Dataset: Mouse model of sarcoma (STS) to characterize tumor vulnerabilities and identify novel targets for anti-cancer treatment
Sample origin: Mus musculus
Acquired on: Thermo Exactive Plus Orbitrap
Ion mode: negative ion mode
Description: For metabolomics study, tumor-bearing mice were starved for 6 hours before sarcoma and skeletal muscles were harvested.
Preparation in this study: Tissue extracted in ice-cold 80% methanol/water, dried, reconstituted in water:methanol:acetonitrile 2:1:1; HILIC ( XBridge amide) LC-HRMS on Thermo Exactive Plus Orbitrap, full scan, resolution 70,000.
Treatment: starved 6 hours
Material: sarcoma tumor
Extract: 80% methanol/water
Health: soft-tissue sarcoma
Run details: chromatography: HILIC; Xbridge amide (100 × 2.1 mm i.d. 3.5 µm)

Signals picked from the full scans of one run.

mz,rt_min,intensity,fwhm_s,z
119.035,7.47,5.6e5,8,1
252.066,7.47,4.7e5,6,1
367.106,7.47,4.2e5,10,1
131.035,7.47,4.1e5,12,-
113.024,7.48,2.7e6,8,1
101.024,7.48,1.2e6,8,1
161.046,7.48,1.1e6,10,1
286.060,7.48,6.6e5,14,1
239.077,7.48,5.3e5,10,1
359.120,7.48,3.5e5,7,1
147.030,7.51,1.0e6,7,1
174.041,7.53,3.1e6,6,1
181.029,7.53,1.6e6,10,1
167.997,7.53,4.7e5,6,-
664.120,7.53,3.5e5,5,1
133.014,7.55,3.3e7,10,1
115.004,7.55,3.9e6,7,1
304.061,7.55,1.4e6,5,1
174.992,7.55,4.7e5,13,1
125.018,7.57,7.0e5,6,1
226.996,7.57,6.9e5,7,1
308.099,7.57,6.4e5,6,1
303.084,7.59,1.1e6,6,1
331.072,7.59,4.1e5,7,-
285.073,7.59,4.1e5,6,-
346.056,7.61,2.3e7,6,1
558.066,7.61,1.4e7,6,1
473.081,7.61,4.1e5,6,-
171.006,7.63,2.5e7,7,1
343.020,7.63,1.3e6,6,-
518.069,7.63,8.2e5,6,-
516.053,7.63,7.7e5,5,-
606.075,7.65,4.9e6,6,1
338.989,7.65,4.7e6,5,1
341.005,7.65,3.9e6,6,1
302.534,7.65,3.2e6,6,2
476.075,7.65,2.9e6,6,1
324.094,7.65,1.8e6,6,1
478.090,7.65,1.7e6,5,-
239.034,7.65,1.4e6,6,1
168.028,7.65,6.6e5,5,-
328.058,7.65,6.4e5,5,-
653.142,7.65,6.2e5,5,-
431.091,7.65,4.1e5,5,-
306.077,7.67,1.1e8,6,1
146.046,7.67,9.7e7,6,1
128.035,7.67,1.6e7,6,1
168.991,7.67,7.2e6,7,1
102.056,7.67,7.2e6,6,1
272.089,7.67,1.2e6,6,1
493.027,7.67,1.2e6,5,-
494.092,7.67,1.2e6,5,-
694.106,7.67,7.5e5,6,-
108.012,7.67,6.2e5,6,-
630.115,7.67,5.5e5,5,-
399.010,7.67,4.7e5,5,-
288.066,7.67,4.5e5,7,-
495.042,7.67,4.5e5,5,-
147.043,7.67,3.6e5,6,-
323.029,7.68,1.6e7,7,1
654.125,7.68,8.1e6,5,1
517.038,7.68,3.7e6,5,1
154.975,7.68,3.3e6,6,-
404.054,7.68,3.0e6,6,1
519.053,7.68,2.5e6,6,-
244.023,7.68,1.6e6,6,-
266.968,7.68,1.3e6,6,-
671.077,7.68,1.2e6,5,1
268.983,7.68,9.8e5,6,-
444.033,7.68,8.1e5,6,-
324.974,7.68,6.9e5,5,-
369.022,7.68,6.6e5,6,-
472.054,7.68,5.3e5,6,-
462.059,7.68,5.0e5,5,-
347.040,7.70,4.3e8,6,1
695.090,7.70,3.1e7,5,1
173.016,7.70,7.4e6,6,2
267.074,7.70,5.4e6,6,1
421.006,7.70,3.3e6,5,1
924.138,7.70,2.2e6,3,-
542.993,7.70,2.2e6,6,-
135.030,7.70,1.9e6,6,1
138.980,7.70,1.7e6,7,-
793.068,7.70,1.2e6,3,-
503.022,7.70,1.0e6,5,-
577.060,7.70,7.7e5,5,-
487.027,7.70,6.3e5,5,-
613.142,7.70,5.7e5,6,-
466.999,7.70,5.4e5,5,-
236.957,7.70,5.0e5,6,-
445.017,7.72,9.7e7,6,1
184.986,7.72,8.1e6,7,1
478.109,7.72,7.8e6,6,1
576.087,7.72,3.7e6,6,1
826.160,7.72,3.7e6,3,1
130.051,7.72,3.2e6,8,1
674.067,7.72,2.7e6,6,-
565.049,7.72,1.6e6,7,1
805.137,7.72,1.3e6,5,1
166.975,7.72,9.1e5,5,-
533.032,7.72,8.2e5,3,-
772.044,7.72,7.7e5,5,-
194.937,7.72,5.3e5,7,-
903.114,7.72,5.0e5,6,-
211.001,7.72,4.5e5,7,-
229.012,7.74,6.5e6,7,1
609.179,7.74,1.9e6,5,1
707.159,7.74,1.6e6,6,-
740.251,7.74,1.5e6,5,1
838.231,7.74,1.4e6,6,-
936.206,7.74,1.1e6,6,-
326.989,7.74,1.0e6,9,-
969.301,7.74,6.1e5,6,-
871.324,7.74,4.0e5,3,1
130.062,7.76,3.0e7,6,1
132.030,7.76,1.1e7,6,1
359.109,7.76,7.1e6,6,1
621.250,7.76,4.9e6,6,1
490.178,7.76,4.0e6,6,1
261.132,7.76,3.3e6,6,1
354.061,7.76,3.0e6,6,1
850.300,7.76,2.0e6,6,1
752.322,7.76,1.7e6,6,1
392.201,7.76,1.3e6,6,1
883.392,7.76,1.0e6,5,-
981.369,7.76,8.4e5,5,-
654.342,7.76,6.3e5,6,-
300.049,7.76,5.8e5,6,-
523.270,7.76,5.0e5,6,-
243.027,7.76,4.3e5,8,-
942.243,7.76,3.8e5,5,-
991.230,7.76,3.5e5,5,-
194.946,7.78,6.2e7,7,1
176.936,7.78,5.1e7,7,1
228.039,7.78,1.5e7,6,1
292.924,7.78,1.1e7,7,-
457.086,7.78,1.0e7,6,1
555.064,7.78,6.9e6,6,1
158.925,7.78,6.5e6,7,-
423.993,7.78,5.2e6,7,1
326.016,7.78,4.3e6,6,1
588.156,7.78,3.8e6,6,1
321.088,7.78,3.7e6,6,1
322.045,7.78,2.5e6,6,1
719.228,7.78,2.1e6,6,1
653.041,7.78,1.8e6,6,1
686.136,7.78,1.5e6,6,1
817.205,7.78,1.4e6,6,1
948.277,7.78,1.4e6,6,1
521.969,7.78,1.4e6,6,-
257.007,7.78,1.0e6,6,1
247.057,7.78,1.0e6,5,-
338.067,7.78,9.1e5,6,-
784.114,7.78,8.6e5,5,-
915.183,7.78,8.6e5,5,1
160.062,7.78,8.3e5,6,-
233.078,7.78,5.7e5,5,-
390.900,7.78,5.0e5,6,-
304.061,7.78,4.1e5,6,-
345.025,7.78,4.0e5,7,-
353.078,7.78,4.0e5,6,-
258.039,7.78,3.9e5,6,-
273.038,7.78,3.8e5,5,-
229.047,7.78,3.5e5,5,-
426.022,7.80,5.4e6,8,1
112.052,7.80,4.9e6,11,1
362.051,7.80,3.4e6,7,1
760.084,7.80,2.6e6,6,1
793.176,7.80,2.1e6,5,1
521.161,7.80,1.4e6,6,1
357.104,7.80,1.3e6,5,1
291.168,7.80,1.2e6,6,1
420.022,7.80,7.3e5,6,-
454.029,7.80,5.7e5,6,-
216.928,7.80,5.6e5,16,-
289.033,7.80,5.1e5,5,-
274.105,7.80,4.8e5,6,-
924.245,7.80,4.6e5,5,1
662.104,7.82,2.5e6,7,1
390.092,7.82,2.1e6,6,1
258.075,7.82,1.9e6,6,1
619.141,7.82,1.7e6,6,1
540.053,7.82,1.6e6,7,1
220.119,7.82,1.2e6,6,1
356.052,7.82,1.0e6,5,-
717.118,7.82,1.0e6,5,1
488.069,7.82,1.0e6,5,1
586.047,7.82,9.8e5,6,-
146.082,7.82,9.0e5,6,-
250.021,7.82,6.5e5,11,-
402.995,7.82,6.3e5,8,-
815.096,7.82,3.6e5,5,-
259.022,7.84,1.8e8,7,1
357.000,7.84,2.8e7,7,1
199.001,7.84,3.7e6,7,1
607.070,7.84,2.6e6,7,1
454.976,7.84,1.3e6,6,-
518.104,7.84,5.4e5,5,-
420.128,7.84,4.8e5,5,-
241.012,7.84,4.6e5,7,-
